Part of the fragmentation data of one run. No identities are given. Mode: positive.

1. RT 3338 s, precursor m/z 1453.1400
|m/z|intensidade|
|---|---|
|1394.3245|38|
|1393.4270|43|
|918.8218|51|
|917.7268|103|
|902.8052|24|
|901.8651|28|
|749.6812|62|
|748.7025|149|
|736.8340|21|
|735.6871|310|
|734.6716|629|
|733.7639|67|
|732.7839|118|
|720.5840|15|
|719.6578|418|
|718.6834|999|
|717.8069|62|
|716.8057|15|

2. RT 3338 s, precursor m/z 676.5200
|m/z|intensidade|
|---|---|
|652.5938|45|
|384.4065|72|
|383.4034|163|
|366.2618|70|
|365.2639|77|
|364.2619|81|
|313.2641|566|
|312.2614|999|
|311.2580|585|
|304.0003|47|
|290.8347|42|
|286.2462|57|
|267.2892|98|
|184.0728|153|
|167.0878|42|
|106.9477|42|
|95.0860|85|
|93.8763|42|

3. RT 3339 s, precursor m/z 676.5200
|m/z|intensidade|
|---|---|
|658.6528|333|
|657.7664|39|
|620.6205|33|
|535.6942|26|
|392.4159|54|
|391.3202|49|
|390.4201|30|
|367.1795|24|
|366.3312|693|
|365.3348|999|
|364.3504|649|
|340.3266|13|
|338.2909|24|
|337.2731|36|
|336.3080|28|
|313.3380|144|
|312.3155|224|
|311.3033|140|

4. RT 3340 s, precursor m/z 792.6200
|m/z|intensidade|
|---|---|
|774.8809|38|
|734.7611|35|
|651.6349|111|
|630.8345|113|
|614.8448|52|
|612.6876|353|
|608.4696|14|
|607.6660|999|
|606.6654|172|
|605.6942|120|
|600.7925|24|
|552.5905|13|
|184.0776|167|

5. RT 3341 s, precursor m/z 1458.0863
|m/z|intensidade|
|---|---|
|925.8976|87|
|922.5839|109|
|920.7346|59|
|892.3940|86|
|784.6673|139|
|752.6714|20|
|751.6533|90|
|746.7689|74|
|742.6238|594|
|736.7402|172|
|735.6403|121|
|734.7711|999|
|719.7264|238|
|718.7336|136|
|716.8110|697|
|601.7551|53|
|575.5840|220|
|453.1085|39|

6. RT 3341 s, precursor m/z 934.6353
|m/z|intensidade|
|---|---|
|927.3685|231|
|917.7705|236|
|916.7915|999|
|876.6951|444|
|871.9132|247|
|758.6873|238|
|745.8390|199|
|653.4338|403|
|629.7352|553|
|609.4181|276|
|605.5482|230|
|597.4822|226|
|577.6377|482|
|575.4659|268|
|413.3984|300|
|372.3665|202|
|311.3740|198|
|283.2808|463|

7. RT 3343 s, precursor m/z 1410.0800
|m/z|intensidade|
|---|---|
|1393.0042|430|
|1351.4172|188|
|1349.2219|435|
|1119.0715|172|
|872.9110|188|
|859.5746|376|
|858.7921|999|
|816.7202|260|
|812.3158|383|
|810.7240|499|
|784.7515|809|
|736.8185|635|
|735.8148|550|
|734.6508|978|
|719.5809|783|
|718.7881|155|
|692.9541|414|
|652.9581|161|

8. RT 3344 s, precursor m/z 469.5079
|m/z|intensidade|
|---|---|
|452.5549|999|
|439.7478|126|
|438.7256|148|
|433.6932|57|
|423.8180|54|
|414.4415|51|
|413.3730|163|
|412.3924|67|
|411.4390|60|
|383.3488|74|
|382.4601|405|
|368.2556|109|
|355.3861|74|
|301.3763|51|
|269.2812|56|
|259.2342|56|
|217.2563|149|
|189.1653|92|

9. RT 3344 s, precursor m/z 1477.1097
|m/z|intensidade|
|---|---|
|1419.3967|54|
|927.8348|35|
|917.7219|111|
|760.7381|56|
|759.7426|41|
|758.7142|140|
|757.8474|50|
|756.9445|35|
|749.8208|45|
|748.7083|141|
|744.6954|999|
|743.7079|300|
|742.7072|263|
|736.7933|71|
|735.7153|281|
|734.6802|703|
|719.7487|43|
|718.7335|82|

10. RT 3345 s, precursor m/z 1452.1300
|m/z|intensidade|
|---|---|
|1393.3066|26|
|917.7417|83|
|901.8925|27|
|901.1759|11|
|819.8438|11|
|748.7296|115|
|736.6282|17|
|735.7097|49|
|734.6787|622|
|732.7115|98|
|731.9559|11|
|719.7963|32|
|718.7031|999|
|717.7894|53|
|716.7842|19|

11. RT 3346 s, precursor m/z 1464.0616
|m/z|intensidade|
|---|---|
|1155.0851|68|
|1012.9889|318|
|790.6906|244|
|746.7070|253|
|745.7356|387|
|744.7021|392|
|743.8337|81|
|742.7473|82|
|734.7166|229|
|733.6479|106|
|730.7584|252|
|720.7775|164|
|719.6880|388|
|718.6793|596|
|674.5307|999|
|605.6483|396|
|533.6940|78|
|364.3284|247|

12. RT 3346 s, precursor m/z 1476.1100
|m/z|intensidade|
|---|---|
|1417.2280|66|
|941.7983|17|
|925.6799|34|
|917.7164|92|
|772.7396|21|
|760.7488|28|
|758.7299|85|
|757.7694|19|
|756.6782|131|
|748.6660|105|
|744.6299|17|
|743.7563|18|
|742.6658|999|
|735.4669|24|
|734.6602|880|
|732.7355|19|
|718.6448|146|
|716.7000|37|

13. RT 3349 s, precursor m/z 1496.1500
|m/z|intensidade|
|---|---|
|1437.3300|45|
|1436.3220|85|
|944.7777|63|
|943.8309|51|
|918.7686|56|
|917.8578|40|
|776.7249|38|
|775.7724|136|
|774.7112|114|
|762.6954|249|
|761.7206|999|
|760.7420|838|
|750.7845|35|
|749.7719|148|
|748.7627|106|
|736.7045|203|
|735.7090|878|
|734.7399|851|

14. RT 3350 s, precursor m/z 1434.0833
|m/z|intensidade|
|---|---|
|1375.4408|60|
|1312.6742|48|
|920.7123|37|
|899.7363|91|
|856.8152|41|
|804.0060|70|
|784.9592|41|
|762.8790|86|
|761.7732|53|
|760.7131|962|
|744.8854|34|
|735.8320|60|
|734.7112|61|
|732.8113|34|
|718.7523|999|
|716.7697|463|
|674.7332|89|
|574.7480|50|

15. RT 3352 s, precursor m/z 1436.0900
|m/z|intensidade|
|---|---|
|1377.3994|28|
|1238.0221|10|
|901.8159|107|
|885.9037|12|
|884.6604|43|
|859.6370|40|
|858.6985|25|
|810.8545|12|
|803.9335|21|
|762.8052|47|
|761.9213|33|
|761.1194|53|
|733.5234|34|
|732.7040|115|
|720.5896|20|
|719.6817|68|
|718.6639|999|
|716.6351|12|

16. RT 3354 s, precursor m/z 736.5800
|m/z|intensidade|
|---|---|
|498.3754|13|
|497.5395|20|
|186.0474|100|
|185.0914|281|
|184.1117|999|

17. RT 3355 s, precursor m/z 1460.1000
|m/z|intensidade|
|---|---|
|1424.0775|18|
|901.9585|20|
|763.7708|35|
|762.7058|47|
|761.5916|38|
|760.6995|999|
|756.6419|39|
|744.8320|124|
|742.7529|275|
|741.7585|23|
|736.8686|25|
|735.6493|45|
|732.7753|46|
|730.3170|18|
|718.7324|471|
|716.7303|145|
|692.7504|26|
|589.6624|84|

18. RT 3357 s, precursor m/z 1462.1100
|m/z|intensidade|
|---|---|
|1311.3326|61|
|927.7872|58|
|901.7260|59|
|885.7662|999|
|884.8323|780|
|884.1731|104|
|762.7516|203|
|761.8818|308|
|761.0060|277|
|760.2233|74|
|745.4929|109|
|744.6338|693|
|732.7708|296|
|719.8376|65|
|718.8169|747|
|702.6292|51|
|674.7880|82|
|308.0551|125|

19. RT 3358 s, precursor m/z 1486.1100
|m/z|intensidade|
|---|---|
|1427.3324|256|
|927.8324|187|
|909.9132|199|
|885.6951|72|
|884.7175|65|
|836.7908|60|
|812.7578|70|
|810.8025|124|
|768.5892|999|
|762.7896|428|
|761.7894|819|
|760.7617|663|
|744.8396|660|
|743.7339|201|
|742.6221|307|
|718.6744|462|
|602.6168|159|
|367.4541|68|

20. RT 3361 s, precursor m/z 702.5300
|m/z|intensidade|
|---|---|
|685.7190|18|
|684.6836|398|
|683.9962|24|
|682.9755|10|
|561.6802|14|
|392.3606|697|
|391.3582|999|
|390.3453|527|
|364.3988|27|
|363.3972|17|
|313.2975|101|
|312.3184|168|
|311.2932|142|
|227.2241|10|

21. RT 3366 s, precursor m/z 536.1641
|m/z|intensidade|
|---|---|
|415.0370|310|
|359.0289|162|
|355.0705|30|
|344.9769|304|
|341.0180|65|
|340.3215|78|
|326.9660|34|
|310.3107|16|
|299.0620|999|
|284.3312|12|
|283.0313|16|
|281.0515|533|
|239.0952|67|
|225.0431|60|
|223.0638|100|
|221.0846|101|
|167.0556|211|
|149.0451|547|

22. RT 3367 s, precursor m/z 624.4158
|m/z|intensidade|
|---|---|
|607.6878|282|
|606.7882|999|
|606.0082|256|
|592.6736|153|
|589.7019|360|
|588.7222|183|
|580.5624|184|
|568.4817|865|
|567.8494|122|
|562.8004|96|
|560.8736|277|
|538.8849|95|
|526.6599|93|
|522.6885|91|
|376.3564|120|
|369.2738|247|
|296.3125|130|
|213.2664|96|

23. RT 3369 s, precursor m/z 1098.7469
|m/z|intensidade|
|---|---|
|1080.7555|48|
|1057.4697|10|
|936.7405|360|
|774.7755|198|
|756.8094|12|
|612.7230|999|
|595.4471|22|
|594.6912|140|
|576.7272|14|

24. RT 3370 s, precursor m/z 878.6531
|m/z|intensidade|
|---|---|
|761.5698|27|
|475.2778|22|
|309.9167|30|
|281.0505|21|
|244.9821|22|
|199.8145|22|
|185.0773|75|
|184.0732|999|
|118.1417|133|
|117.1385|680|
|115.0865|19|
|106.9244|20|

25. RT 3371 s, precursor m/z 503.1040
|m/z|intensidade|
|---|---|
|415.0365|340|
|399.0038|18|
|359.0286|235|
|344.9764|558|
|341.0178|94|
|326.9653|75|
|324.9870|12|
|299.0618|903|
|283.0306|19|
|281.0512|478|
|239.0949|137|
|225.0430|23|
|221.0843|197|
|167.0555|398|
|149.0449|999|
|147.0656|12|

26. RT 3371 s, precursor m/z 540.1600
|m/z|intensidade|
|---|---|
|419.0323|730|
|417.0332|205|
|348.9706|163|
|346.9731|161|
|303.0555|423|
|302.0582|359|
|301.0582|999|
|300.0614|283|
|299.0613|329|
|285.0452|201|
|284.0476|161|
|283.0477|518|
|282.0518|170|
|281.0511|184|
|169.0520|168|
|167.0552|234|
|151.0412|420|
|149.0447|559|

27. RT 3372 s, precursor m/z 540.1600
|m/z|intensidade|
|---|---|
|523.8583|41|
|523.1964|999|
|522.1738|179|
|507.8510|16|
|507.2002|364|
|506.2056|62|
|285.0920|56|
|284.1100|56|
|283.1009|112|
|282.0843|39|
|281.1179|34|

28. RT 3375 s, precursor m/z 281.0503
|m/z|intensidade|
|---|---|
|281.0508|999|
|266.9984|34|
|265.0192|114|
|250.9996|6|

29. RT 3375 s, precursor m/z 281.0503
|m/z|intensidade|
|---|---|
|267.0389|200|
|264.1508|108|
|263.2914|999|
|238.2680|328|
|224.2379|649|
|208.9932|190|
|207.1006|603|
|197.2381|197|
|193.1855|110|
|181.1683|598|
|180.2019|663|
|168.0921|254|
|166.2154|368|
|153.0517|298|
|150.9370|161|
|141.1692|340|
|140.0102|541|
|121.0434|229|

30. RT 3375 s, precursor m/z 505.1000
|m/z|intensidade|
|---|---|
|417.0342|515|
|361.0263|211|
|359.0235|96|
|346.9732|466|
|345.9765|113|
|344.9764|157|
|343.0163|94|
|301.0582|556|
|300.0626|210|
|299.0612|488|
|283.0479|322|
|282.0511|94|
|281.0503|172|
|221.0833|133|
|167.0551|388|
|151.0417|290|
|150.0436|135|
|149.0446|999|

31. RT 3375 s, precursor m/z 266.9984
|m/z|intensidade|
|---|---|
|261.9551|999|
|222.1683|862|
|221.2310|949|
|172.1697|927|
|167.0027|810|

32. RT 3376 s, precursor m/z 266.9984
|m/z|intensidade|
|---|---|
|250.2865|269|
|249.3044|999|
|242.0508|282|
|239.2965|88|
|238.2850|222|
|231.2465|95|
|211.2266|736|
|195.7653|83|
|180.2156|207|
|179.1683|417|
|170.1992|173|
|166.0022|231|
|155.1000|420|
|141.1019|379|
|137.0698|157|
|126.1273|79|
|109.1308|155|
|98.0124|77|

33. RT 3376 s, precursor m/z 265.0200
|m/z|intensidade|
|---|---|
|255.0204|34|
|248.2797|24|
|247.2437|999|
|229.2246|96|
|223.0901|46|
|219.2542|183|
|207.2342|22|
|193.2303|106|
|190.9274|47|
|183.1674|55|
|163.0893|18|
|145.1097|47|
|138.1529|16|
|135.1807|31|
|132.0074|55|
|111.1446|47|

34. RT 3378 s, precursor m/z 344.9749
|m/z|intensidade|
|---|---|
|329.0434|301|
|328.3262|639|
|309.2405|97|
|296.3688|498|
|285.3293|87|
|284.1866|999|
|219.1330|288|
|191.2391|552|

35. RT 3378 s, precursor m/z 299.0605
|m/z|intensidade|
|---|---|
|261.2565|766|
|218.2330|871|
|133.9290|833|
|130.1488|773|
|115.8476|999|

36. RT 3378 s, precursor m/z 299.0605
|m/z|intensidade|
|---|---|
|282.1925|369|
|281.2596|999|
|261.2842|86|
|240.2162|185|
|221.1402|217|
|209.9397|329|
|209.0483|172|
|201.2527|474|
|197.1406|126|
|169.2045|108|
|159.1494|197|

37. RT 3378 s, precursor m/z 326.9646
|m/z|intensidade|
|---|---|
|326.9643|999|
|315.7776|6|
|312.9398|17|
|311.9405|37|
|297.9157|9|
|296.9170|16|
|285.7137|7|
|283.1496|6|
|251.0480|9|
|249.9849|7|
|233.0361|29|
|153.0702|23|
|110.1476|7|
|106.9506|7|

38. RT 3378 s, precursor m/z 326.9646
|m/z|intensidade|
|---|---|
|309.3525|999|
|299.2598|62|
|281.0651|67|
|270.1233|50|
|268.2578|151|
|267.2981|110|
|253.2860|132|
|251.1494|285|
|243.2189|121|
|223.1957|40|
|147.1869|65|
|133.0908|189|
|97.0964|148|

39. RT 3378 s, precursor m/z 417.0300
|m/z|intensidade|
|---|---|
|414.7643|43|
|407.4596|57|
|401.1437|255|
|399.4778|173|
|361.3105|36|
|348.1082|30|
|347.1246|114|
|345.1137|55|
|329.0248|999|
|328.1071|836|
|327.2240|440|
|319.3855|37|
|301.2615|30|
|283.2705|42|
|263.2936|29|
|249.3074|123|
|206.9653|45|
|111.0992|37|

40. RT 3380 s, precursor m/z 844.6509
|m/z|intensidade|
|---|---|
|826.7522|339|
|812.7474|15|
|786.7158|607|
|784.9666|72|
|728.1698|15|
|712.2849|11|
|661.0664|19|
|659.7140|999|
|658.6929|156|
|657.6783|118|
|596.5177|16|
|561.3436|15|
|557.2504|12|
|525.6089|11|
|508.7450|10|
|505.3047|11|
|184.0984|274|

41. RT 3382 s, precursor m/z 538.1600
|m/z|intensidade|
|---|---|
|417.0344|764|
|416.0357|132|
|415.0349|117|
|361.0258|219|
|359.0285|90|
|346.9740|279|
|344.9766|127|
|301.0586|999|
|300.0622|395|
|299.0615|870|
|283.0482|568|
|282.0510|215|
|281.0511|480|
|223.0647|103|
|221.0842|122|
|167.0555|317|
|151.0415|208|
|149.0448|805|

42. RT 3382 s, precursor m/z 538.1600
|m/z|intensidade|
|---|---|
|521.8242|34|
|521.1688|999|
|519.7305|11|
|505.1661|366|
|504.0044|11|
|283.0624|114|
|282.0455|44|
|281.0447|83|

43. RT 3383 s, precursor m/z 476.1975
|m/z|intensidade|
|---|---|
|369.1219|203|
|355.0683|75|
|313.1148|56|
|311.2552|26|
|299.0613|679|
|295.1028|436|
|285.0084|52|
|281.0509|368|
|248.9775|24|
|239.0946|541|
|227.0222|60|
|225.0428|999|
|221.0841|928|
|209.0109|43|
|167.0553|359|
|149.0447|914|
|123.1166|37|
|97.1011|34|

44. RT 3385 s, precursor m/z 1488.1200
|m/z|intensidade|
|---|---|
|911.8809|985|
|910.8435|742|
|885.9308|616|
|884.7178|868|
|788.7978|683|
|787.8870|737|
|786.7849|999|
|781.8828|108|
|774.8044|103|
|770.6558|158|
|744.7196|255|
|742.9010|76|
|718.9365|309|
|629.5261|83|
|605.8567|86|
|497.7291|62|
|390.4524|98|
|364.2732|103|

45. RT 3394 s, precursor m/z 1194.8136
|m/z|intensidade|
|---|---|
|953.6942|118|
|952.7592|54|
|899.8763|124|
|897.4785|428|
|896.4706|73|
|843.8173|74|
|841.4067|929|
|840.0133|46|
|787.4313|97|
|786.1809|53|
|785.3367|999|
|783.9675|47|
|731.5355|583|
|729.3538|743|
|728.1414|73|
|675.4880|352|
|619.5037|259|
|563.4042|231|

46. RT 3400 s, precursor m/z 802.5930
|m/z|intensidade|
|---|---|
|784.7496|658|
|744.8035|36|
|743.6439|253|
|661.7456|710|
|619.7677|56|
|617.7578|142|
|603.7133|37|
|577.7385|116|
|538.5536|35|
|522.4850|41|
|520.4181|38|
|513.6710|54|
|504.5318|80|
|453.4274|47|
|199.2108|33|
|198.0357|50|
|184.9318|56|
|184.0862|999|

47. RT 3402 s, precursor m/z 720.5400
|m/z|intensidade|
|---|---|
|579.5247|491|
|578.5186|61|
|577.5155|33|
|454.6623|11|
|266.2565|21|
|265.2517|15|
|240.2415|20|
|239.2372|14|
|186.0774|61|
|185.0767|152|
|184.0731|999|
|124.9998|23|
|121.1014|12|
|110.1049|11|
|109.1012|35|
|97.1012|19|
|96.0893|18|
|95.0857|38|

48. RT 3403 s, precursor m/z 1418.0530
|m/z|intensidade|
|---|---|
|1306.2505|11|
|1277.1709|27|
|967.0945|27|
|940.9468|127|
|939.8324|20|
|719.4403|17|
|718.5798|654|
|701.3495|27|
|700.6229|438|
|699.7537|43|
|682.6402|20|
|578.8438|23|
|577.6306|999|
|559.6240|45|
|460.4977|15|
|390.1624|12|
|364.3701|134|
|337.3187|29|

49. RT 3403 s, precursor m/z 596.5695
|m/z|intensidade|
|---|---|
|579.7159|400|
|578.6659|999|
|577.7476|53|
|561.6443|115|
|540.6273|239|
|539.2505|50|
|538.4952|475|
|536.6312|47|
|520.6155|128|
|512.4669|69|
|468.5137|133|
|440.5080|48|
|426.4311|66|
|370.4557|80|
|340.3365|192|
|297.3078|58|
|284.3285|57|
|272.2138|69|

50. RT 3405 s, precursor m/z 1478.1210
|m/z|intensidade|
|---|---|
|1420.3655|90|
|943.9854|60|
|787.7904|166|
|786.8659|244|
|774.9178|74|
|761.7566|946|
|760.8565|999|
|760.0269|56|
|752.8347|98|
|747.7860|51|
|745.8817|86|
|744.7164|310|
|733.0109|71|
|719.7670|355|
|718.9221|319|
|693.7112|153|
|692.7640|221|
|691.7153|50|

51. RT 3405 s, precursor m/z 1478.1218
|m/z|intensidade|
|---|---|
|1419.4573|22|
|1418.8176|30|
|884.9612|22|
|787.9093|26|
|786.9167|147|
|778.7557|23|
|774.8351|37|
|761.7616|46|
|760.6886|999|
|752.8015|41|
|744.8076|98|
|726.7483|35|
|719.7494|27|
|718.6678|400|
|692.6506|98|
|613.9325|22|
|611.8453|26|
|365.4149|23|

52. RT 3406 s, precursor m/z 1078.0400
|m/z|intensidade|
|---|---|
|1060.9409|503|
|1060.3132|201|
|1044.0027|207|
|1042.5721|167|
|1020.1113|319|
|965.9916|264|
|939.0035|236|
|916.8341|352|
|883.6390|173|
|808.9158|536|
|754.7230|609|
|736.8712|447|
|592.7720|999|
|574.6836|569|
|538.6423|346|
|516.4689|268|
|510.5219|158|
|498.3504|184|

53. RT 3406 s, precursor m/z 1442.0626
|m/z|intensidade|
|---|---|
|1268.2716|193|
|1160.0491|88|
|1147.8804|54|
|894.6900|57|
|805.2997|58|
|776.6484|72|
|577.5123|113|
|540.7856|50|
|487.5232|61|
|395.2737|61|
|372.9096|52|
|359.1224|49|
|279.0603|59|
|254.9654|50|
|187.8068|47|
|184.0733|999|
|177.8012|60|
|95.0862|61|

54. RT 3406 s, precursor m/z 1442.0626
|m/z|intensidade|
|---|---|
|964.9972|27|
|940.9348|184|
|788.7524|29|
|787.7692|66|
|786.7070|287|
|742.7225|117|
|741.8988|34|
|724.6086|921|
|718.5444|525|
|706.7807|26|
|700.6471|51|
|601.6962|185|
|583.6873|47|
|578.5243|23|
|577.6059|999|
|484.3880|24|
|364.2738|230|
|361.3641|118|

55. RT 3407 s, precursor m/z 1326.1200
|m/z|intensidade|
|---|---|
|789.6820|11|
|788.7433|199|
|787.7802|322|
|786.7405|999|
|770.7592|27|
|760.7225|23|
|540.7566|70|
|539.7152|20|
|538.7350|11|

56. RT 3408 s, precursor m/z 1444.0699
|m/z|intensidade|
|---|---|
|1303.4943|23|
|966.9261|200|
|941.9026|20|
|786.6980|23|
|726.7528|650|
|725.6345|98|
|724.6888|63|
|720.7203|44|
|719.7059|70|
|718.6107|572|
|603.6612|21|
|585.6642|67|
|579.6542|44|
|578.6628|134|
|577.6484|999|
|390.3708|158|
|364.2577|51|
|337.3789|39|

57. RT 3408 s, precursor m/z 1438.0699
|m/z|intensidade|
|---|---|
|1296.9413|16|
|786.7653|14|
|720.6584|393|
|719.6364|649|
|718.6549|405|
|579.6448|558|
|578.6357|999|
|577.6207|662|

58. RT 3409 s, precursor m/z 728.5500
|m/z|intensidade|
|---|---|
|710.6766|259|
|709.6730|197|
|671.6519|15|
|587.6476|13|
|393.1216|16|
|392.3066|515|
|391.3208|999|
|390.3249|830|
|389.3500|94|
|388.3130|62|
|367.3705|13|
|366.3948|12|
|365.3959|10|
|341.3790|14|
|340.3145|20|
|339.2925|114|
|338.3008|235|
|337.3025|154|

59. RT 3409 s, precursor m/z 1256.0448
|m/z|intensidade|
|---|---|
|1238.1633|713|
|1196.1697|133|
|1099.9824|391|
|1067.9094|138|
|973.1415|135|
|788.6399|125|
|787.9271|560|
|786.7985|96|
|761.0502|999|
|750.5562|276|
|721.5609|289|
|718.7481|158|
|496.4407|372|
|458.2449|253|
|342.2701|562|

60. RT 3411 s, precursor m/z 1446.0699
|m/z|intensidade|
|---|---|
|969.0686|162|
|968.0537|92|
|967.2499|76|
|728.7797|390|
|727.6633|657|
|726.6544|388|
|720.7003|273|
|719.6975|619|
|718.6818|435|
|585.8839|35|
|580.9219|37|
|579.6216|462|
|578.6744|999|
|577.6404|577|
|391.3872|110|
|390.3955|296|
|338.3528|35|
|337.3929|67|

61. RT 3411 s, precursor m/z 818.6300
|m/z|intensidade|
|---|---|
|801.8407|21|
|800.6804|999|
|784.6993|83|
|782.6395|21|
|760.7864|27|
|759.6885|70|
|758.9717|39|
|677.6038|61|
|635.6754|36|
|634.6938|27|
|633.6877|665|
|632.6724|101|
|631.6373|71|
|538.5142|23|
|520.5176|16|
|480.5100|16|
|309.3469|24|
|184.0527|701|

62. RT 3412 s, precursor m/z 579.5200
|m/z|intensidade|
|---|---|
|561.7180|92|
|560.7469|124|
|522.5580|88|
|504.6023|241|
|322.3612|202|
|321.3450|169|
|266.2932|999|
|265.2964|983|
|248.2718|189|
|247.2489|186|
|240.2560|371|
|239.2842|464|
|165.1695|70|
|151.1346|84|
|149.1785|69|
|137.1525|92|
|135.1217|138|
|123.1599|77|

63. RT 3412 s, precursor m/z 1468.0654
|m/z|intensidade|
|---|---|
|990.9812|41|
|966.8798|147|
|768.7177|137|
|750.6550|999|
|749.9609|101|
|744.6947|53|
|742.6877|146|
|741.9747|40|
|726.7800|62|
|718.5669|507|
|700.6926|51|
|627.7078|224|
|609.6783|40|
|603.6885|83|
|601.5953|231|
|577.6187|969|
|390.2930|333|
|361.2264|126|

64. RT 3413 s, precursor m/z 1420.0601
|m/z|intensidade|
|---|---|
|942.9760|106|
|942.0696|169|
|940.9767|43|
|720.7052|372|
|719.7105|690|
|718.6604|322|
|702.7460|431|
|701.7394|480|
|700.6978|229|
|604.6815|37|
|579.6210|634|
|578.6467|999|
|577.7344|820|
|561.6249|102|
|560.6693|75|
|366.2759|39|
|365.3722|69|
|364.3103|82|

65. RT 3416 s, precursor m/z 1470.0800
|m/z|intensidade|
|---|---|
|993.0520|146|
|968.9766|38|
|752.7461|159|
|751.7100|243|
|750.7477|77|
|744.6470|681|
|726.6795|402|
|720.8085|49|
|719.8150|120|
|718.7518|51|
|611.7472|41|
|604.6219|53|
|603.6599|999|
|579.6790|77|
|578.6569|144|
|577.6692|78|
|391.4201|66|
|390.3826|200|

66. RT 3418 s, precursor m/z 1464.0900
|m/z|intensidade|
|---|---|
|1323.2141|35|
|746.6858|332|
|745.7538|648|
|744.6964|499|
|739.6702|12|
|738.7881|10|
|720.6743|237|
|719.6531|508|
|718.6946|300|
|717.9486|16|
|717.0714|13|
|605.6337|527|
|604.6300|999|
|603.5992|589|
|580.5501|28|
|579.6366|342|
|578.6617|671|
|577.6130|581|

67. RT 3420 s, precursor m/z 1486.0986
|m/z|intensidade|
|---|---|
|1345.2572|25|
|786.7328|37|
|768.7078|739|
|768.0978|125|
|766.8445|10|
|760.8110|50|
|744.7341|17|
|742.7185|32|
|741.9015|23|
|740.6946|19|
|718.7279|391|
|628.6611|14|
|627.6673|999|
|603.6711|32|
|601.6947|32|
|578.5681|19|
|577.5894|597|
|339.3319|86|

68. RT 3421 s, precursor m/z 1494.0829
|m/z|intensidade|
|---|---|
|1017.0262|85|
|992.9395|230|
|768.6338|650|
|767.9020|58|
|760.7411|314|
|750.5948|837|
|748.7608|71|
|744.5735|770|
|734.7784|211|
|733.6641|99|
|732.4887|78|
|726.6941|282|
|627.7048|663|
|609.7433|72|
|603.6266|999|
|390.2722|301|
|361.2217|87|
|339.3582|59|

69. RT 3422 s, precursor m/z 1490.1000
|m/z|intensidade|
|---|---|
|1297.8928|10|
|1013.1779|16|
|787.7139|13|
|772.7990|14|
|747.3694|22|
|746.6775|363|
|745.6809|531|
|744.7551|472|
|743.8599|77|
|700.8331|14|
|627.7836|12|
|605.6600|475|
|604.6260|999|
|603.6443|733|
|577.7272|13|

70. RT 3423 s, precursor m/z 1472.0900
|m/z|intensidade|
|---|---|
|995.0797|164|
|993.9661|97|
|993.0308|71|
|746.7203|369|
|745.6757|705|
|744.6733|360|
|743.9220|39|
|728.7570|214|
|727.7079|477|
|726.6964|309|
|606.3767|34|
|605.6603|509|
|604.6409|999|
|603.6440|771|
|586.7006|61|
|391.3692|111|
|390.3887|204|
|337.3952|55|

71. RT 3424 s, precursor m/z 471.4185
|m/z|intensidade|
|---|---|
|453.4701|79|
|415.3943|24|
|359.3102|15|
|243.1627|52|
|219.2126|86|
|217.1766|41|
|203.2525|19|
|202.0506|81|
|201.1239|999|
|187.2109|20|
|175.2284|11|
|173.1183|215|
|158.0504|16|
|149.1806|14|
|145.1603|21|

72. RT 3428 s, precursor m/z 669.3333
|m/z|intensidade|
|---|---|
|652.9673|21|
|652.2692|983|
|650.8080|197|
|623.8459|10|
|613.6227|36|
|612.6989|26|
|611.5612|11|
|340.0595|291|
|295.3436|999|
|277.3188|109|
|151.1167|11|

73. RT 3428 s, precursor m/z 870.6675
|m/z|intensidade|
|---|---|
|853.8273|41|
|852.8115|238|
|838.9624|43|
|812.7367|999|
|811.3759|126|
|794.7852|41|
|772.7961|41|
|757.9062|97|
|732.8734|55|
|731.9189|36|
|687.7687|59|
|685.7336|432|
|684.8544|78|
|603.6796|48|
|311.1997|41|
|224.2546|68|
|210.1402|49|
|184.0698|148|

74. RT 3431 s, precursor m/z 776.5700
|m/z|intensidade|
|---|---|
|759.7565|13|
|758.6901|153|
|757.9926|15|
|718.6796|93|
|717.5684|13|
|652.5946|47|
|635.7393|213|
|635.0363|18|
|591.6500|72|
|416.4176|42|
|413.3498|69|
|390.3379|314|
|388.3455|42|
|387.3873|153|
|364.3257|20|
|185.9840|89|
|185.0233|239|
|183.9945|999|

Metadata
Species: Homo sapiens
Acquired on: LTQ Orbitrap Velos
Material: primary human airway epithelial cells
Treatment: mock infection
Method: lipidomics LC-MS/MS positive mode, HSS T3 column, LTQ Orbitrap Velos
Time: 36 h
Study: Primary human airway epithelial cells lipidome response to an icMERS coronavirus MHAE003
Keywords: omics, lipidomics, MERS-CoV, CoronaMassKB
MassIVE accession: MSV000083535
